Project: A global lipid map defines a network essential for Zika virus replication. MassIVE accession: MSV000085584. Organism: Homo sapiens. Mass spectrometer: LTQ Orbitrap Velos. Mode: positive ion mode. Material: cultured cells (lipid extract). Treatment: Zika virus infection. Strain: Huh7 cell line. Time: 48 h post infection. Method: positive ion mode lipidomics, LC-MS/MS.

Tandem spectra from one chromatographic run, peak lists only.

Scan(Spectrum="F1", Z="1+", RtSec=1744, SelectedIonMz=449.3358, mz_values=np.array([141.1071,142.1061,143.1349,289.0357,290.1473,291.1321,308.2021,309.2309,431.3835,433.1743]), intensity_values=np.array([1000,566,291,402,997,854,261,549,833,221]))

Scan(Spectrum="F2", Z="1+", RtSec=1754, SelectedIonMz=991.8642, mz_values=np.array([597.4692,599.4617,625.5240,681.5839,687.6249,709.5970,711.6074,735.6182,737.5991,991.8547]), intensity_values=np.array([100,40,120,13,28,316,15,46,89,1000]))

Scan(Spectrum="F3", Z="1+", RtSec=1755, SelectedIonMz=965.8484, mz_values=np.array([571.4466,597.4558,599.4907,600.4595,681.6152,683.5897,684.5920,709.6135,710.6301,711.6095]), intensity_values=np.array([365,170,578,127,153,1000,235,805,174,371]))

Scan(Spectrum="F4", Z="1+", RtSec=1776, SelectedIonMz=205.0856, mz_values=np.array([93.0341,132.0654,145.9825,146.9126,159.9980,166.8024]), intensity_values=np.array([272,289,515,482,1000,288]))

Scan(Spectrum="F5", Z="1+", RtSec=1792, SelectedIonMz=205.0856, mz_values=np.array([107.0836,118.0240,145.9824,150.8645,159.9979,162.1277]), intensity_values=np.array([406,353,503,413,1000,643]))

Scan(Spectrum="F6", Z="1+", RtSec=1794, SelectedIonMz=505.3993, mz_values=np.array([230.0059,355.2562,421.1785,423.2174,437.2655,447.0613,463.1634,469.3533,487.4380,488.4230]), intensity_values=np.array([179,259,181,357,284,781,254,224,1000,336]))

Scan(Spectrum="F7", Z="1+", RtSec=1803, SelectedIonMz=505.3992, mz_values=np.array([355.0338,387.2096,423.1256,445.2290,446.3144,447.0644,463.1487,464.1503,488.4514,496.9717]), intensity_values=np.array([337,311,264,243,318,1000,224,233,273,199]))

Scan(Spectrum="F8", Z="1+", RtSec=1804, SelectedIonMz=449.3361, mz_values=np.array([141.1788,289.2732,290.2673,291.2194,309.3127,380.9661,389.1893,391.2789,431.4510,432.8896]), intensity_values=np.array([925,494,777,1000,354,496,296,307,358,221]))

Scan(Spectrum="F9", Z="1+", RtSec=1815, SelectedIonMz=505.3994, mz_values=np.array([354.9266,375.4334,437.1156,438.0750,445.4209,446.3179,447.0937,463.3247,487.3569,488.3372]), intensity_values=np.array([232,218,450,318,502,180,1000,327,383,347]))

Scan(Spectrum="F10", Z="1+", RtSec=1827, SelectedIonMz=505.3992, mz_values=np.array([269.1192,355.0795,407.1264,423.1409,437.1298,445.2274,446.9899,487.3134,488.4098,496.9366]), intensity_values=np.array([184,317,170,402,218,566,1000,219,457,234]))

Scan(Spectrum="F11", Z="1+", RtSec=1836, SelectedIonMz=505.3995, mz_values=np.array([255.0983,420.2086,423.3724,431.3922,437.1425,446.9867,448.0077,487.5038,488.7241,496.7404]), intensity_values=np.array([298,238,378,286,411,1000,298,672,232,398]))

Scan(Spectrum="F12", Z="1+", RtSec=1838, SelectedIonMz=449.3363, mz_values=np.array([141.1472,142.1326,289.1243,290.2586,308.2481,309.2558,367.1285,381.0431,391.1171,431.3900]), intensity_values=np.array([676,411,330,344,341,448,441,1000,591,510]))

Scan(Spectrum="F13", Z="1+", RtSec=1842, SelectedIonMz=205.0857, mz_values=np.array([145.9823,146.9124,159.9979,162.1279,194.0489]), intensity_values=np.array([560,599,1000,369,316]))

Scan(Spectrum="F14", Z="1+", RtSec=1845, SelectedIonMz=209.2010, mz_values=np.array([121.1566,139.1300,149.0689,151.1830,153.1534,166.1636,167.0899,182.2304,191.1305,192.1360]), intensity_values=np.array([32,917,1000,38,119,111,519,892,994,38]))

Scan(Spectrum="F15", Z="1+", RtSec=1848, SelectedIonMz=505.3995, mz_values=np.array([369.0677,423.0989,437.1622,445.4659,446.5071,447.1196,463.0767,469.6503,487.5239,497.1179]), intensity_values=np.array([585,875,890,347,602,1000,613,383,548,930]))

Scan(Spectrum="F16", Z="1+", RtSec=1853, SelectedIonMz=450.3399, mz_values=np.array([301.1456,368.0038,369.1125,383.1217,390.1957,391.2897,392.1765,393.0020,432.2445,433.1754]), intensity_values=np.array([128,126,442,1000,113,181,157,111,185,242]))

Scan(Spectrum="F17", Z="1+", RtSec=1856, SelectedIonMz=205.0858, mz_values=np.array([118.8363,129.0414,145.9826,146.9119,148.0694,159.9981,162.1282,199.0493]), intensity_values=np.array([241,242,685,497,220,1000,587,259]))

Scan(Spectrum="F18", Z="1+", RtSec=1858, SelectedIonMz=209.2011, mz_values=np.array([124.1199,139.0694,148.9892,150.1758,152.1437,153.1062,167.0692,182.1184,191.0529,192.2049]), intensity_values=np.array([61,849,858,33,95,111,382,708,1000,41]))

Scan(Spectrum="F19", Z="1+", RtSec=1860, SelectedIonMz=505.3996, mz_values=np.array([329.2645,378.9969,422.3222,423.1492,437.0092,445.5400,447.1748,463.1573,487.4916,488.3375]), intensity_values=np.array([270,255,331,391,639,350,980,443,1000,661]))

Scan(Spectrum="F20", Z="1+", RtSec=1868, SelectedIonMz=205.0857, mz_values=np.array([90.0484,132.0483,145.9818,146.9118,151.0146,159.9980,161.1009,162.1285,182.0848]), intensity_values=np.array([302,225,521,553,242,1000,260,436,273]))

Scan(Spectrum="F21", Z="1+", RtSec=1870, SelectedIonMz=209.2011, mz_values=np.array([124.1217,139.0925,149.0126,151.1843,152.1746,153.1981,167.0103,182.1332,191.0279,192.1950]), intensity_values=np.array([79,771,913,51,57,106,454,652,1000,143]))

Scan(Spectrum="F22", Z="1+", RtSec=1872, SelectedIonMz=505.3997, mz_values=np.array([355.0783,421.3605,423.2447,437.2362,445.4309,446.3615,447.1363,463.0441,487.4996,497.0213]), intensity_values=np.array([271,279,793,324,429,307,722,399,664,1000]))

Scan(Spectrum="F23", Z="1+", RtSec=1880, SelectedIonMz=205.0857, mz_values=np.array([96.8722,145.9820,146.9122,159.9982,162.1276,189.0485]), intensity_values=np.array([287,722,741,1000,667,344]))

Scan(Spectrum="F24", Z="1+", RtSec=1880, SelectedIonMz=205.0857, mz_values=np.array([121.1092,146.9427,149.0789,161.1415,164.0452,176.0767,187.1702,188.1727]), intensity_values=np.array([114,522,1000,95,56,31,192,62]))

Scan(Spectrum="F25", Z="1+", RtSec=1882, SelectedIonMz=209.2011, mz_values=np.array([110.0654,124.1261,139.0891,148.9978,153.1326,166.1832,167.0119,181.0788,182.1737,190.9921]), intensity_values=np.array([50,63,858,1000,142,164,543,55,726,896]))

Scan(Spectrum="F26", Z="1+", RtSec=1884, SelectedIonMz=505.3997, mz_values=np.array([423.1476,436.9779,444.7557,445.4130,447.1097,462.9709,469.1790,487.5959,488.3729,497.0026]), intensity_values=np.array([532,622,253,309,1000,435,253,414,243,608]))

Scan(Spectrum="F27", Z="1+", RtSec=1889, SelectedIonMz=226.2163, mz_values=np.array([86.0988,140.0297,141.1746,150.1926,155.1985,158.9913,166.1855,167.1645,181.1674,184.1404]), intensity_values=np.array([1000,379,273,93,195,68,553,419,63,69]))

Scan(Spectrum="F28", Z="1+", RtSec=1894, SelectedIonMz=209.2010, mz_values=np.array([139.0831,149.0300,150.1075,165.2065,167.0945,191.1803,192.2225]), intensity_values=np.array([891,1000,61,27,556,939,65]))

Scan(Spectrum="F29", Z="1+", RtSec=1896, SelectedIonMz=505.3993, mz_values=np.array([355.1606,423.2129,424.1196,437.1978,446.8493,461.3875,463.0950,486.9487,487.7171,497.1658]), intensity_values=np.array([522,841,293,669,1000,368,717,511,878,450]))

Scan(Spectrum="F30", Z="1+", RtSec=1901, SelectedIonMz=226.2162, mz_values=np.array([86.0887,141.1589,154.1808,155.1400,159.0416,166.1068,168.0629,181.2013,208.2516,209.2553]), intensity_values=np.array([1000,412,134,287,79,636,128,76,467,172]))

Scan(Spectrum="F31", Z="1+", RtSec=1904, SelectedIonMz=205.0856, mz_values=np.array([91.0830,91.9872,145.9824,146.9124,159.9981,162.1273,199.8732,205.0892]), intensity_values=np.array([262,256,699,627,1000,492,247,605]))

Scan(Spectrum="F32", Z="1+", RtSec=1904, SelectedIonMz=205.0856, mz_values=np.array([146.9655,147.9733,149.0648,162.2050,188.1259]), intensity_values=np.array([288,32,1000,20,111]))

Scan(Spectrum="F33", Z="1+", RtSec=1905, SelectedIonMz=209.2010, mz_values=np.array([139.0792,148.9832,153.1486,166.1741,167.0775,173.1930,182.1336,189.9099,191.0264,192.0379]), intensity_values=np.array([552,825,155,59,451,35,712,66,1000,40]))

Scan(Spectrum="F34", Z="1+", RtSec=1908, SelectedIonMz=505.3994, mz_values=np.array([359.1760,399.1737,437.0397,445.1039,446.4001,447.0590,463.2325,487.4376,488.4550,496.9706]), intensity_values=np.array([223,214,535,219,310,1000,425,456,313,334]))

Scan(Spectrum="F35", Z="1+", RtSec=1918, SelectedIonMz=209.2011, mz_values=np.array([126.0598,139.1463,140.0945,149.0375,153.1505,167.1001,191.0184,192.2086]), intensity_values=np.array([69,975,32,990,172,534,1000,78]))

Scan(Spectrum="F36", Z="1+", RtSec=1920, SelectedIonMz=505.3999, mz_values=np.array([355.1666,387.8811,423.0168,437.0147,438.0072,445.0707,447.2671,448.1234,463.1749,487.3864]), intensity_values=np.array([549,339,537,320,457,1000,746,363,444,548]))

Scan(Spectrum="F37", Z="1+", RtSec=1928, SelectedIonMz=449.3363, mz_values=np.array([141.1178,142.1308,289.1818,290.2841,291.2045,309.2814,367.0336,381.1012,391.3692,431.4678]), intensity_values=np.array([1000,765,596,853,920,442,400,757,455,695]))

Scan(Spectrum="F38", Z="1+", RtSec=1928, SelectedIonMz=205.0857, mz_values=np.array([145.9823,146.9118,158.1065,159.9987,161.1059,162.1286,200.0604,205.0884]), intensity_values=np.array([399,382,237,1000,192,363,269,564]))

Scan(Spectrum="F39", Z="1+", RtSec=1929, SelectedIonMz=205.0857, mz_values=np.array([130.9637,135.0593,146.9736,148.9641,187.0455]), intensity_values=np.array([51,24,388,1000,142]))

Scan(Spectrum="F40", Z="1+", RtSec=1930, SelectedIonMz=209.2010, mz_values=np.array([122.1556,124.1377,139.0812,149.0814,152.1465,163.1159,167.1799,182.1609,190.9997,192.2053]), intensity_values=np.array([20,26,744,1000,61,20,301,732,820,90]))

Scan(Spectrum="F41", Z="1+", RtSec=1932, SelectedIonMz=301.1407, mz_values=np.array([134.0252,171.1049,189.0778,240.2002,241.1559,243.2560,245.1071,258.1646,259.2583,283.1252]), intensity_values=np.array([137,138,392,766,169,303,1000,111,334,392]))

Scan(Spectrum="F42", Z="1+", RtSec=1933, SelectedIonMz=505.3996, mz_values=np.array([369.0458,419.9166,437.0621,438.0613,445.0922,446.3908,447.1039,462.7982,487.3925,488.2785]), intensity_values=np.array([250,310,558,313,291,411,1000,328,690,290]))

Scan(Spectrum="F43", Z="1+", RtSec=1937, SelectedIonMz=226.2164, mz_values=np.array([86.1085,123.1664,136.1351,140.1649,156.1559,159.0481,166.1180,181.1671,199.2112,208.2541]), intensity_values=np.array([1000,49,55,279,55,76,793,63,36,461]))

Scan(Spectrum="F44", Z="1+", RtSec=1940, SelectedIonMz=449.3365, mz_values=np.array([141.1877,142.1810,289.2965,290.2062,291.2234,308.2993,309.2765,367.0581,381.0189,389.3342]), intensity_values=np.array([871,739,776,876,1000,496,593,433,918,360]))

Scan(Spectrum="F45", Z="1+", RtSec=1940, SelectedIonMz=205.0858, mz_values=np.array([121.1015,145.9821,146.9120,159.9984,205.0888]), intensity_values=np.array([252,730,736,1000,733]))

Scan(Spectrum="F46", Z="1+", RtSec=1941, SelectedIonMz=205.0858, mz_values=np.array([146.9819,148.9843,161.0882,163.1191,188.1245]), intensity_values=np.array([395,1000,59,28,21]))

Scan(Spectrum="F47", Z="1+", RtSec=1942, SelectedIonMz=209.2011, mz_values=np.array([122.1563,148.9800,151.1313,152.1089,153.1116,166.1135,167.1348,182.1894,191.0796,192.2260]), intensity_values=np.array([25,1000,52,86,110,43,441,907,749,52]))

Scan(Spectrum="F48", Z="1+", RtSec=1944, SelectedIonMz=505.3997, mz_values=np.array([437.1448,438.1721,445.3429,447.1054,447.9952,463.1758,465.2350,487.4568,488.7724,496.9920]), intensity_values=np.array([637,329,319,1000,346,242,264,742,444,302]))

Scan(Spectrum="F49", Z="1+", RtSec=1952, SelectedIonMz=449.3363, mz_values=np.array([141.1544,289.2173,290.1360,291.1541,308.2444,309.2018,366.9626,380.9561,390.8883,431.3360]), intensity_values=np.array([1000,350,708,772,311,292,483,910,723,349]))

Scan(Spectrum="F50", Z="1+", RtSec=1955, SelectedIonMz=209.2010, mz_values=np.array([110.1158,139.0794,148.9958,153.1358,166.1458,167.0678,182.1911,190.1270,191.0520,192.1236]), intensity_values=np.array([40,735,962,198,69,504,709,126,1000,76]))

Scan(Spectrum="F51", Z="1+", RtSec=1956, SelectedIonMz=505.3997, mz_values=np.array([354.9708,423.1219,424.0731,437.1175,445.1865,446.2707,446.9686,461.0649,487.3588,488.4281]), intensity_values=np.array([235,286,228,583,315,542,1000,246,395,699]))

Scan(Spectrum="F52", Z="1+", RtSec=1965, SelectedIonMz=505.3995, mz_values=np.array([369.0314,421.1240,423.1732,424.0699,429.0352,437.0804,445.3976,447.0073,463.1327,487.4486]), intensity_values=np.array([123,194,440,187,177,399,198,1000,327,297]))

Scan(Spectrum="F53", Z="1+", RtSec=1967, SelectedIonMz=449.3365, mz_values=np.array([141.1593,142.0700,290.1313,291.1537,298.9934,309.1668,368.1682,380.8549,391.2165,431.3958]), intensity_values=np.array([459,631,1000,732,259,352,349,806,221,447]))

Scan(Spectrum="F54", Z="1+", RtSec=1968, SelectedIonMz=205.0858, mz_values=np.array([91.9674,112.8880,146.9127,153.9234,159.9984,162.1274]), intensity_values=np.array([247,200,502,203,1000,318]))

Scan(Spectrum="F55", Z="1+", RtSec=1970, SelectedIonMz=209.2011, mz_values=np.array([122.0630,124.0403,139.0306,148.9799,153.0976,167.0734,182.1378,190.0505,191.0140,192.1292]), intensity_values=np.array([39,61,779,725,80,622,868,84,1000,67]))

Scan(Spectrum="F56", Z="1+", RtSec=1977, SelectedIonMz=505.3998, mz_values=np.array([387.1709,408.0867,423.1261,436.9290,445.2417,446.2748,447.1665,487.5666,488.3477,496.8667]), intensity_values=np.array([271,299,600,987,356,601,1000,609,547,636]))

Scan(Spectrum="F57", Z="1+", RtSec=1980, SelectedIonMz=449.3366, mz_values=np.array([85.1111,142.1871,288.9964,290.1407,291.1065,364.1059,366.8527,380.9328,389.1699,431.4132]), intensity_values=np.array([331,877,319,754,1000,334,418,990,281,522]))

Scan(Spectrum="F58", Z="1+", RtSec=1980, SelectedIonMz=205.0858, mz_values=np.array([90.0205,145.9828,146.9124,159.9980,169.0801,175.1763,176.1728,179.1990]), intensity_values=np.array([258,569,875,1000,309,254,287,223]))

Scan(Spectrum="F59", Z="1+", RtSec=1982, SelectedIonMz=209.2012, mz_values=np.array([107.0417,124.1481,138.1223,139.0609,148.9757,152.1246,167.1180,182.2015,191.0594,192.2155]), intensity_values=np.array([25,41,36,841,877,97,471,732,1000,48]))

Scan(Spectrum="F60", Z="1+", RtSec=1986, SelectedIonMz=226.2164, mz_values=np.array([72.1009,86.1139,123.1009,141.0776,155.1258,158.9720,166.0877,167.1811,208.1901,209.1787]), intensity_values=np.array([840,1000,97,250,125,138,583,285,385,148]))

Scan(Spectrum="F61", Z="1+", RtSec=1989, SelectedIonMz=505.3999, mz_values=np.array([355.1644,369.2009,423.1620,437.2087,445.1905,447.1599,448.1346,463.2013,487.5699,497.2599]), intensity_values=np.array([312,195,460,648,216,1000,222,440,434,160]))

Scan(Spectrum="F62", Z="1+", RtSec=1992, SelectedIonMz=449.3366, mz_values=np.array([141.1039,284.9662,289.1694,290.1584,291.1770,309.1822,362.8826,367.0029,380.8817,431.4085]), intensity_values=np.array([1000,321,589,833,956,406,306,652,696,510]))

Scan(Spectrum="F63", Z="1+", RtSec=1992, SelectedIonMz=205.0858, mz_values=np.array([98.8651,101.9539,107.0866,121.8970,145.9832,146.9119,159.9981,162.1298,177.1127]), intensity_values=np.array([222,263,208,209,608,527,1000,287,228]))

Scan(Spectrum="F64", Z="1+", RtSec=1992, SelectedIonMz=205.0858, mz_values=np.array([69.0252,104.1137,145.1826,146.9299,149.0850,160.0968,161.1484,163.1582,178.0970,187.0641]), intensity_values=np.array([26,33,62,618,1000,41,27,35,40,164]))

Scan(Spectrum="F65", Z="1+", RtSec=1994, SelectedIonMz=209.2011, mz_values=np.array([136.1599,139.1503,149.0483,151.1180,153.1921,166.2095,167.0527,182.2292,191.1190,192.2112]), intensity_values=np.array([45,894,1000,46,121,106,520,646,866,64]))

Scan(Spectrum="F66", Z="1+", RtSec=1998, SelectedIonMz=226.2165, mz_values=np.array([86.1059,100.1402,141.1648,150.1879,155.2034,158.9295,166.1595,167.2069,181.2332,208.2261]), intensity_values=np.array([1000,482,197,82,147,99,553,534,82,276]))

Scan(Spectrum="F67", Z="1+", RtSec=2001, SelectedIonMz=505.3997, mz_values=np.array([355.0599,371.1740,378.6583,422.9915,437.1542,445.2283,447.0387,470.5507,487.3644,488.4225]), intensity_values=np.array([276,141,192,396,404,202,1000,166,442,301]))

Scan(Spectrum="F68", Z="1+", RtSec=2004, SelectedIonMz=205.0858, mz_values=np.array([145.9828,146.9126,159.9982,162.1282,205.0889]), intensity_values=np.array([677,696,1000,674,611]))

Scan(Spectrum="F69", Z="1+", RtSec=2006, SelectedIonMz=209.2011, mz_values=np.array([136.1206,138.0006,139.1085,149.0109,151.0429,153.1850,167.1259,181.1531,182.1891,191.0494]), intensity_values=np.array([35,35,777,1000,38,116,423,43,672,753]))

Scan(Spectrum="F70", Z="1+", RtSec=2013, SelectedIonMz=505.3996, mz_values=np.array([255.0156,393.2175,421.1084,423.1866,436.9577,446.9369,461.4059,465.1475,487.1867,488.2184]), intensity_values=np.array([238,171,233,296,504,1000,191,234,612,274]))

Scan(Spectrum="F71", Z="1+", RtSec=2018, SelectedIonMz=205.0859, mz_values=np.array([139.1627,145.9831,146.9125,159.9983,162.1280,205.0896]), intensity_values=np.array([173,451,665,1000,282,531]))

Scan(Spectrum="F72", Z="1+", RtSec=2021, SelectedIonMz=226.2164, mz_values=np.array([86.1054,141.0511,159.0081,166.1381,167.2053,168.2113,180.0575,198.0872,208.1276,209.1868]), intensity_values=np.array([1000,231,100,517,404,138,73,88,381,225]))

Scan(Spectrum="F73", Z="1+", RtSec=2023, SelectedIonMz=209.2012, mz_values=np.array([122.0905,124.1484,139.0795,149.0478,149.8660,167.1287,176.8517,182.2206,191.0953,192.2079]), intensity_values=np.array([70,40,818,1000,29,341,27,425,962,109]))

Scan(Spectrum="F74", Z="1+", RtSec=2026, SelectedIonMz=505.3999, mz_values=np.array([355.0963,421.2171,423.1823,424.2166,437.1837,438.2469,446.8262,447.5277,487.8714,488.5956]), intensity_values=np.array([374,219,612,397,699,233,1000,349,323,179]))

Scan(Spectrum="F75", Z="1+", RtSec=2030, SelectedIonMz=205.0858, mz_values=np.array([91.9365,145.9823,146.9120,154.8644,159.9982,162.1280,187.0790,205.0894]), intensity_values=np.array([200,678,422,240,1000,257,241,568]))

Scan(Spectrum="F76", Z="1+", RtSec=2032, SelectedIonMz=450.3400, mz_values=np.array([301.2169,369.2020,382.0486,383.1584,390.1907,391.3429,392.2997,393.1085,432.4102,433.4078]), intensity_values=np.array([183,580,123,1000,129,109,127,205,190,127]))

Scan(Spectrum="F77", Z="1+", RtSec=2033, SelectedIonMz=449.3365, mz_values=np.array([142.1376,289.0758,290.3032,291.2393,299.0386,308.2534,309.1779,367.0079,380.9304,391.1468]), intensity_values=np.array([512,405,762,492,348,436,414,428,1000,367]))

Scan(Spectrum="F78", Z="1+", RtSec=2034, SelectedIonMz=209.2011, mz_values=np.array([122.1125,137.0833,139.0819,149.0598,152.1884,153.1865,167.0089,168.0395,182.1689,190.9787]), intensity_values=np.array([33,27,996,1000,61,71,453,33,551,923]))

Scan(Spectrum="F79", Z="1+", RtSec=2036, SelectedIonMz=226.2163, mz_values=np.array([123.1137,126.1224,140.1420,141.0901,155.1948,159.0980,166.1091,167.2021,208.1090,209.2371]), intensity_values=np.array([138,73,542,292,292,118,1000,364,502,229]))

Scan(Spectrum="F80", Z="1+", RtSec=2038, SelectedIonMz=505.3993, mz_values=np.array([420.0808,421.1532,422.9686,437.2185,438.0356,447.0561,448.0340,487.5479,496.9770,497.5945]), intensity_values=np.array([222,224,569,1000,224,941,224,604,293,241]))

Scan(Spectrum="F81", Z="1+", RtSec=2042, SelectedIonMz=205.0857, mz_values=np.array([109.8979,140.8905,145.9823,146.9121,159.9982]), intensity_values=np.array([181,213,538,549,1000]))
